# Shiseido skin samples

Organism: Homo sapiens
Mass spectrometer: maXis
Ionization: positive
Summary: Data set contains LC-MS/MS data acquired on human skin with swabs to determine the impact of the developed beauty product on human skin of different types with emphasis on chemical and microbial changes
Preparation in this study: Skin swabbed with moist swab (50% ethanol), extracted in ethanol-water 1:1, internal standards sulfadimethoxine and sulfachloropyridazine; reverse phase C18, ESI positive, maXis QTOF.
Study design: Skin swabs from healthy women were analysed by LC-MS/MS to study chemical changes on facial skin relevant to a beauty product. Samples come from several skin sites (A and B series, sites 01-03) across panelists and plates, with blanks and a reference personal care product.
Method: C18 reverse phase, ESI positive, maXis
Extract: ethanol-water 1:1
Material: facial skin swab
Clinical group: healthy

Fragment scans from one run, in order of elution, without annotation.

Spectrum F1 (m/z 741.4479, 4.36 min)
89.059, 3; 191.104, 3; 220.138, 8; 225.133, 3; 233.141, 4; 281.080, 4; 303.134, 4; 308.165, 3; 355.286, 5; 363.065, 4; 395.274, 4; 409.789, 3; 415.129, 3; 421.214, 3; 425.102, 3; 465.120, 3; 496.429, 4; 501.249, 5; 514.126, 3; 517.936, 3; 532.008, 4; 535.299, 3; 545.222, 6; 566.266, 3; 571.223, 4; 580.392, 4; 580.733, 4; 666.360, 4; 676.827, 5; 680.421, 3; 691.681, 3; 738.239, 3; 738.395, 3; 738.519, 3; 739.419, 4; 741.457, 100

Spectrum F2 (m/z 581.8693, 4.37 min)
103.075, 100; 117.091, 32; 133.084, 66; 146.090, 14; 147.101, 55; 148.105, 14; 161.114, 24; 177.105, 18; 180.101, 14; 191.130, 27; 205.115, 14; 217.120, 16; 219.170, 13; 259.151, 15; 264.052, 14; 278.056, 14; 280.931, 13; 282.150, 12; 303.188, 15; 315.177, 17; 332.864, 12; 341.210, 14; 353.821, 15; 354.247, 15; 359.876, 14; 366.244, 13; 373.839, 13; 374.820, 15; 419.150, 12; 518.773, 13; 528.670, 13; 544.104, 13; 552.408, 12; 579.350, 34; 579.420, 12; 580.353, 22

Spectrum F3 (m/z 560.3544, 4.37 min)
89.059, 82; 103.073, 100; 107.066, 31; 133.065, 24; 133.083, 38; 147.104, 32; 151.080, 22; 165.106, 27; 176.114, 32; 205.142, 20; 209.147, 23; 221.134, 36; 229.076, 21; 233.150, 20; 246.143, 46; 249.082, 23; 253.162, 28; 277.087, 26; 286.859, 26; 293.140, 26; 299.930, 24; 333.133, 22; 372.251, 23; 388.189, 27; 398.464, 24; 446.487, 47; 447.204, 26; 472.771, 31; 476.870, 22; 479.320, 22; 493.491, 20; 511.298, 26; 541.219, 21; 552.265, 25; 557.311, 29; 558.834, 66

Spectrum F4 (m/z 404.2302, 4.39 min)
89.059, 31; 99.078, 32; 103.075, 100; 117.089, 32; 124.112, 37; 129.071, 41; 133.085, 67; 147.101, 18; 175.095, 37; 203.071, 18; 216.129, 25; 221.138, 29; 256.880, 20; 289.198, 21; 321.198, 24; 323.163, 43; 327.346, 33; 335.218, 32; 344.227, 37; 352.873, 23; 359.008, 25; 359.148, 24; 367.190, 20; 368.873, 36; 373.709, 23; 385.237, 28; 388.276, 24; 388.892, 21; 402.227, 35

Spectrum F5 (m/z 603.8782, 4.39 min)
87.080, 30; 102.061, 38; 103.077, 75; 117.092, 52; 132.052, 35; 133.082, 29; 134.088, 30; 147.101, 97; 161.116, 46; 191.134, 76; 195.110, 50; 222.075, 41; 223.152, 33; 241.119, 30; 254.980, 30; 314.858, 37; 345.190, 32; 367.236, 32; 372.245, 27; 375.208, 29; 380.842, 45; 386.264, 30; 397.295, 29; 415.794, 38; 421.238, 35; 430.905, 41; 435.281, 54; 437.229, 27; 437.709, 40; 450.287, 32; 466.883, 32; 498.814, 38; 509.252, 41; 586.326, 51; 601.841, 29; 602.350, 100

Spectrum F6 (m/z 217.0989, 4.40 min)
112.990, 4; 178.167, 8; 211.014, 6; 215.159, 4; 217.102, 100

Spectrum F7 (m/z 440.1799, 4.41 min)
103.075, 29; 107.077, 28; 133.090, 25; 133.128, 19; 163.145, 29; 173.127, 38; 177.016, 21; 177.158, 21; 186.986, 61; 187.993, 20; 189.158, 20; 205.000, 21; 208.996, 34; 214.075, 24; 214.983, 24; 219.014, 25; 223.135, 23; 232.994, 59; 236.017, 20; 273.173, 20; 293.015, 29; 305.013, 20; 311.031, 25; 317.208, 22; 331.220, 24; 333.012, 23; 347.247, 22; 349.000, 47; 355.158, 24; 357.245, 30; 367.013, 62; 368.030, 26; 431.181, 100; 431.683, 79; 432.197, 21; 435.329, 31

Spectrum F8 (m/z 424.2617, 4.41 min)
89.058, 30; 103.073, 100; 133.087, 58; 145.098, 37; 147.102, 41; 178.120, 23; 185.018, 32; 191.130, 30; 191.180, 27; 194.123, 27; 201.098, 26; 205.026, 23; 205.166, 29; 209.123, 35; 223.156, 27; 235.153, 27; 238.137, 23; 253.152, 34; 254.165, 23; 260.162, 31; 261.147, 29; 270.170, 33; 286.987, 26; 297.271, 23; 346.028, 32; 360.376, 24; 365.258, 28; 377.217, 45; 377.787, 26; 389.314, 26; 422.265, 26

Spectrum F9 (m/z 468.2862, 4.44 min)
89.060, 68; 103.075, 100; 117.088, 82; 118.092, 27; 133.085, 100; 147.100, 86; 147.129, 19; 148.103, 19; 161.112, 21; 162.132, 16; 175.095, 19; 175.115, 15; 177.109, 56; 180.104, 26; 181.123, 21; 187.113, 22; 191.125, 32; 192.125, 18; 209.133, 20; 213.108, 17; 224.129, 22; 239.140, 18; 290.158, 20; 293.197, 20; 306.370, 25; 316.193, 21; 320.102, 17; 369.257, 16; 389.166, 19; 394.753, 15; 448.287, 19; 456.287, 18; 461.218, 16; 465.931, 20; 466.287, 16

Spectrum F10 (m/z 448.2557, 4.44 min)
89.060, 41; 103.075, 100; 104.869, 19; 117.094, 22; 119.084, 25; 147.103, 30; 156.073, 28; 159.091, 28; 161.119, 23; 165.117, 22; 177.112, 31; 184.117, 26; 191.123, 20; 197.126, 23; 223.149, 28; 225.791, 30; 246.140, 22; 253.106, 19; 254.902, 26; 312.049, 21; 350.853, 24; 364.829, 33; 373.255, 28; 389.236, 25; 396.844, 19; 420.832, 34; 421.161, 22; 423.260, 19; 444.743, 18; 445.702, 22; 445.766, 41; 446.244, 28; 446.751, 39

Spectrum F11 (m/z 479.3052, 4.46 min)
89.059, 10; 99.082, 11; 103.074, 34; 117.091, 38; 133.087, 39; 147.099, 100; 167.091, 11; 173.137, 11; 177.107, 31; 178.116, 12; 180.105, 9; 191.123, 28; 209.133, 20; 221.146, 9; 243.071, 11; 253.174, 9; 265.165, 19; 279.174, 12; 283.168, 10; 285.173, 11; 291.014, 13; 301.160, 9; 315.880, 13; 325.101, 11; 343.204, 9; 347.187, 9; 350.123, 10; 354.948, 11; 359.838, 10; 376.785, 11; 379.145, 11; 380.862, 13; 386.866, 9; 395.273, 9; 477.282, 12; 477.803, 12

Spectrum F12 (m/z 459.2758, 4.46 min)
87.045, 33; 89.047, 24; 103.052, 26; 103.075, 83; 117.091, 41; 147.099, 70; 151.076, 26; 177.112, 100; 198.143, 24; 211.911, 27; 233.067, 20; 239.147, 18; 253.167, 18; 270.924, 22; 271.097, 22; 272.107, 26; 283.158, 20; 285.069, 22; 298.190, 30; 313.828, 31; 314.120, 24; 315.173, 18; 317.859, 24; 336.199, 19; 352.895, 26; 354.257, 26; 372.227, 21; 387.245, 26; 407.880, 41; 409.210, 24; 416.012, 19; 438.699, 24; 439.282, 19; 443.879, 22; 449.129, 25; 457.242, 22

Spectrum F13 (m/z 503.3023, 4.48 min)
89.057, 29; 103.074, 100; 104.080, 18; 109.075, 11; 131.115, 10; 133.086, 53; 147.101, 55; 148.081, 11; 161.120, 13; 161.192, 17; 162.106, 9; 177.115, 19; 191.136, 22; 205.151, 13; 213.781, 11; 221.141, 10; 239.141, 18; 246.155, 12; 267.811, 15; 269.184, 11; 303.369, 13; 310.203, 11; 329.883, 13; 331.396, 15; 341.214, 13; 360.840, 10; 362.107, 10; 399.253, 13; 404.255, 10; 408.858, 16; 423.246, 10; 443.487, 10; 464.879, 9; 467.417, 10; 482.730, 11; 501.275, 10

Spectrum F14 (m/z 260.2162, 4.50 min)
88.078, 3; 106.085, 31; 107.086, 2; 108.097, 1; 133.101, 2; 186.995, 2; 199.168, 14; 200.172, 2; 215.062, 2; 231.053, 1; 238.123, 2; 238.915, 4; 242.213, 6; 260.220, 100

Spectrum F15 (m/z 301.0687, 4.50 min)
133.085, 11; 137.058, 5; 156.892, 4; 177.110, 2; 192.994, 4; 198.100, 2; 248.129, 4; 264.235, 3; 276.058, 4; 280.968, 5; 284.027, 5; 284.171, 3; 286.172, 3; 299.219, 3; 301.072, 100

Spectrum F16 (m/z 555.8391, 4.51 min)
89.059, 22; 103.075, 100; 117.092, 23; 123.086, 15; 131.066, 16; 131.090, 17; 133.081, 44; 133.120, 15; 147.106, 27; 158.100, 20; 161.117, 20; 173.113, 22; 175.072, 16; 175.131, 24; 177.109, 64; 181.063, 16; 191.124, 21; 205.143, 29; 220.145, 19; 239.128, 18; 243.123, 16; 254.166, 17; 260.166, 23; 267.181, 16; 319.172, 17; 343.107, 19; 403.219, 22; 407.882, 19; 408.964, 15; 417.251, 16; 440.834, 15; 533.513, 17; 553.862, 15

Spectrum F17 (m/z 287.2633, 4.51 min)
115.036, 15; 115.077, 11; 116.068, 16; 134.044, 19; 193.045, 9; 211.062, 7; 220.947, 7; 221.068, 17; 226.214, 100; 227.218, 14; 251.174, 4; 260.035, 7; 268.948, 5; 269.147, 8; 270.130, 16; 270.178, 13; 270.241, 34; 271.243, 17; 279.954, 14; 283.885, 13; 285.056, 12

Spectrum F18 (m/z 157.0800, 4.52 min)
82.978, 8; 112.079, 8; 130.010, 3; 133.978, 14; 142.982, 20; 157.083, 100

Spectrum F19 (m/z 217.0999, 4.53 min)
165.064, 100; 199.985, 81

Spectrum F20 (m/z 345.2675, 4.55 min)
226.215, 100; 227.218, 12; 345.273, 55

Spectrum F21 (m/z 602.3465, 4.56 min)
103.075, 47; 117.089, 15; 131.089, 8; 133.084, 19; 147.101, 13; 177.106, 10; 179.123, 6; 191.127, 5; 202.127, 9; 205.139, 9; 216.149, 6; 221.136, 7; 253.166, 6; 259.160, 7; 263.141, 6; 311.089, 5; 371.226, 5; 411.264, 5; 414.998, 9; 415.089, 5; 438.217, 9; 496.308, 6; 497.826, 6; 502.843, 8; 504.315, 5; 504.819, 7; 526.116, 5; 535.777, 6; 544.455, 9; 560.371, 6; 566.870, 6; 592.299, 5; 599.346, 16; 599.872, 26; 600.406, 11; 602.353, 100

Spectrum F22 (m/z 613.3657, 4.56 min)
89.058, 28; 103.073, 35; 117.093, 52; 127.078, 38; 133.084, 48; 137.063, 45; 147.098, 100; 148.107, 65; 150.132, 32; 161.116, 52; 181.133, 30; 187.107, 40; 191.132, 41; 192.132, 27; 203.119, 41; 247.048, 26; 258.133, 36; 265.178, 28; 282.170, 26; 315.174, 36; 349.028, 37; 349.137, 31; 359.886, 32; 430.036, 26; 432.803, 39; 460.271, 34; 479.269, 27; 499.817, 31; 587.618, 36; 598.356, 44; 610.367, 28; 610.995, 37; 611.398, 46

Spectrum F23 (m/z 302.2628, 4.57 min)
86.061, 7; 91.053, 4; 95.086, 7; 109.096, 3; 113.062, 9; 123.115, 4; 137.063, 6; 177.113, 6; 183.170, 11; 209.046, 4; 223.122, 8; 234.219, 6; 236.236, 16; 239.069, 3; 248.941, 4; 249.230, 6; 264.226, 11; 266.247, 100; 267.217, 4; 267.249, 23; 268.253, 8; 268.763, 4; 283.032, 5; 284.257, 24; 285.273, 4; 285.285, 4; 293.965, 5

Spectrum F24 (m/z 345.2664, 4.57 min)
93.074, 21; 102.091, 12; 175.132, 5; 202.102, 12; 226.213, 90; 227.203, 10; 249.157, 15; 253.870, 15; 260.908, 16; 267.058, 13; 270.104, 10; 280.152, 9; 288.883, 11; 292.897, 8; 295.126, 11; 295.920, 18; 301.167, 13; 305.246, 10; 306.017, 16; 320.149, 11; 327.204, 14; 327.320, 6; 328.317, 13; 332.904, 21; 340.240, 3; 343.206, 5; 345.270, 100

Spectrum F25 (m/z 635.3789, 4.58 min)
103.072, 25; 104.081, 15; 117.090, 74; 129.093, 39; 131.123, 18; 133.087, 36; 147.100, 100; 163.111, 23; 191.134, 30; 195.113, 15; 219.123, 18; 252.148, 24; 293.198, 16; 341.214, 17; 376.755, 20; 402.367, 15; 416.915, 15; 439.119, 18; 451.289, 22; 454.936, 20; 479.281, 22; 498.963, 26; 499.273, 15; 501.286, 19; 501.486, 16; 505.303, 21; 521.737, 18; 536.254, 20; 551.767, 22; 559.046, 15; 579.329, 15; 584.440, 19; 598.359, 19; 615.266, 19; 619.030, 25; 633.346, 26

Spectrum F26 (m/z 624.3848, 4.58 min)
89.058, 12; 135.098, 11; 147.096, 12; 149.095, 10; 177.053, 15; 177.115, 10; 187.071, 10; 190.120, 11; 191.953, 10; 205.132, 12; 206.128, 11; 207.051, 10; 232.111, 12; 249.159, 13; 284.178, 11; 287.951, 10; 288.098, 10; 306.945, 12; 312.791, 15; 364.828, 10; 437.031, 11; 438.440, 14; 446.216, 11; 449.236, 10; 458.267, 17; 466.181, 13; 486.323, 10; 546.836, 12; 584.380, 12; 593.810, 11; 621.371, 19; 622.031, 39; 622.283, 11; 622.348, 12; 622.384, 33; 624.391, 100

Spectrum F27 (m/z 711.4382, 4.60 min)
103.074, 8; 117.089, 3; 139.059, 4; 147.100, 10; 149.982, 3; 150.070, 4; 161.121, 3; 162.123, 3; 171.101, 3; 191.140, 4; 193.125, 4; 205.137, 3; 279.043, 3; 297.130, 3; 301.102, 3; 317.189, 5; 363.148, 3; 375.191, 3; 392.854, 3; 430.747, 3; 499.120, 4; 517.853, 3; 518.176, 3; 538.759, 3; 545.014, 3; 552.140, 4; 563.336, 3; 581.371, 3; 611.264, 3; 614.625, 4; 618.729, 3; 625.303, 3; 705.415, 3; 708.494, 4; 709.342, 3; 711.449, 100

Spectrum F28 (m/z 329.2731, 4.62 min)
84.081, 100; 130.080, 65; 131.088, 54; 214.183, 31; 248.087, 44; 263.081, 72; 265.121, 34; 266.247, 90; 267.873, 25; 269.013, 52; 270.041, 60; 287.087, 50; 292.887, 46; 297.126, 60; 307.129, 31; 310.912, 69; 313.071, 30; 313.199, 41; 316.080, 77; 324.961, 43

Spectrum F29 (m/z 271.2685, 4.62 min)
168.925, 21; 205.903, 24; 215.063, 14; 236.172, 16; 240.227, 100; 240.305, 17; 240.966, 4; 252.978, 19; 253.912, 22; 254.249, 27; 255.246, 14; 268.035, 15

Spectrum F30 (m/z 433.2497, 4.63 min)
89.061, 7; 103.076, 24; 104.073, 10; 126.051, 7; 126.080, 11; 141.091, 8; 147.098, 24; 158.086, 9; 161.116, 7; 165.101, 12; 177.107, 18; 191.121, 8; 205.142, 12; 222.113, 8; 225.136, 8; 227.125, 9; 232.131, 7; 301.221, 7; 315.231, 7; 330.194, 7; 343.201, 7; 354.191, 8; 365.279, 22; 369.206, 7; 372.195, 7; 386.889, 7; 393.978, 9; 399.077, 6; 404.837, 9; 413.279, 8; 421.236, 8; 430.756, 16; 431.249, 8; 431.281, 8; 433.252, 100

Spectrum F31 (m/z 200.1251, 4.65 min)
141.955, 100; 189.976, 28

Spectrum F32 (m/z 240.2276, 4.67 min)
119.052, 4; 149.024, 6; 154.126, 9; 209.102, 10; 216.122, 16; 230.928, 17; 240.229, 100

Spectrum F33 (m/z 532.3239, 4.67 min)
103.075, 100; 104.082, 5; 117.054, 5; 117.091, 38; 118.107, 6; 131.113, 6; 133.086, 28; 135.104, 5; 147.102, 41; 161.117, 13; 162.118, 6; 173.096, 8; 173.125, 7; 177.110, 26; 191.127, 14; 205.142, 6; 221.137, 9; 238.146, 5; 249.168, 6; 250.184, 5; 267.153, 5; 267.182, 7; 279.172, 6; 283.172, 8; 293.193, 7; 297.191, 7; 310.902, 5; 311.209, 7; 333.195, 8; 341.212, 10; 362.322, 5; 369.846, 6; 435.299, 5; 499.824, 5; 505.297, 17; 530.303, 10

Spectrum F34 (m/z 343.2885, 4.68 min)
240.231, 100; 241.234, 16

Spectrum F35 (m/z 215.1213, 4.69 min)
105.055, 69; 123.065, 57; 140.021, 43; 163.953, 100; 170.960, 59; 176.101, 39; 180.158, 50; 211.022, 46

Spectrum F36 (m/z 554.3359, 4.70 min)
87.080, 18; 89.060, 30; 103.074, 100; 104.077, 13; 117.092, 65; 118.097, 13; 125.057, 15; 129.090, 19; 133.086, 43; 147.100, 58; 160.086, 13; 161.119, 22; 161.137, 15; 162.104, 14; 162.117, 12; 175.093, 14; 176.143, 13; 177.112, 17; 183.117, 12; 191.127, 28; 195.105, 18; 215.096, 13; 216.141, 13; 221.134, 38; 249.163, 20; 311.205, 13; 327.206, 12; 341.215, 17; 355.232, 13; 380.072, 12; 441.276, 14; 447.308, 13; 494.565, 13; 526.546, 12; 551.324, 27; 552.317, 14

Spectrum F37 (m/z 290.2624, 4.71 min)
90.979, 10; 122.081, 12; 173.090, 17; 179.068, 6; 199.227, 17; 212.237, 4; 223.118, 16; 224.238, 13; 236.224, 8; 237.230, 12; 242.246, 100; 243.254, 11; 248.943, 4; 253.121, 13; 254.246, 26; 255.249, 8; 262.908, 10; 265.929, 12; 269.027, 10; 272.256, 29; 272.922, 14; 273.263, 23; 275.192, 9; 279.130, 11; 288.291, 39; 288.352, 8

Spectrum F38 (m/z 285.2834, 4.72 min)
95.052, 16; 109.100, 11; 121.099, 13; 157.082, 10; 183.068, 15; 183.170, 3; 240.231, 100; 241.128, 16; 241.235, 21; 254.884, 10; 258.189, 11; 263.080, 15; 266.903, 12; 267.081, 4; 283.154, 12

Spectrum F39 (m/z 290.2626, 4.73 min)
107.071, 37; 134.094, 54; 206.979, 57; 226.254, 51; 227.144, 70; 230.932, 28; 237.218, 51; 240.949, 94; 242.243, 56; 260.150, 55; 269.176, 51; 269.913, 72; 271.711, 69; 272.253, 58; 272.280, 18; 273.259, 91; 288.191, 49; 288.288, 100

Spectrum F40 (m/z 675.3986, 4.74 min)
89.060, 3; 103.075, 15; 117.088, 6; 131.104, 6; 133.085, 11; 147.101, 6; 171.139, 11; 175.127, 7; 177.112, 7; 189.107, 4; 191.137, 3; 223.155, 6; 266.179, 4; 309.188, 5; 357.165, 3; 365.098, 4; 377.134, 3; 383.419, 4; 406.809, 3; 478.164, 3; 503.012, 3; 513.374, 3; 519.361, 3; 568.690, 3; 581.347, 3; 583.256, 4; 603.557, 4; 659.412, 5; 659.459, 4; 668.583, 3; 672.406, 9; 672.523, 4; 672.923, 13; 673.419, 16; 673.474, 5; 675.403, 100
